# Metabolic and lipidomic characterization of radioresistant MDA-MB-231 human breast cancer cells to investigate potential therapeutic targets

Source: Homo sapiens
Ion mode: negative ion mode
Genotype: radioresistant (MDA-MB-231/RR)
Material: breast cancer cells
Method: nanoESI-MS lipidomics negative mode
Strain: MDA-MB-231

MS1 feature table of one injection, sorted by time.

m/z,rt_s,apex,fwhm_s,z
722.6,71,3.0e3,2,-
578.9,71,4.3e3,5,-
609.4,71,8.0e3,1,-
596.2,71,7.8e3,4,1
556.8,71,7.0e3,4,-
568.0,71,6.8e3,1,-
592.1,71,6.4e3,6,-
783.5,71,5.5e3,1,-
559.7,71,5.4e3,1,-
834.6,71,5.1e3,1,-
552.2,71,4.7e3,8,-
1069.1,71,4.5e3,1,-
604.7,71,4.0e3,3,-
1085.2,71,3.9e3,1,-
1087.4,71,3.7e3,3,-
1043.5,71,3.3e3,1,-
625.1,71,3.2e3,3,-
599.2,71,3.1e3,6,-
636.9,71,3.1e3,3,-
636.5,71,3.0e3,2,-
719.6,71,3.0e3,2,-
642.1,71,3.0e3,1,-
774.6,71,2.9e3,1,-
611.8,71,7.7e3,6,-
632.9,71,7.4e3,4,1
595.2,71,6.7e3,8,-
568.2,71,6.6e3,5,-
630.8,71,6.3e3,6,-
579.2,71,5.4e3,1,-
790.4,71,5.3e3,4,1
588.9,71,5.1e3,3,-
1088.2,71,4.6e3,2,1
593.2,71,4.6e3,7,-
577.6,71,4.5e3,2,-
667.1,71,4.3e3,4,-
630.1,71,4.1e3,4,-
577.0,71,4.0e3,3,-
511.5,71,3.9e3,2,-
804.3,71,3.8e3,3,-
1040.6,71,3.7e3,1,-
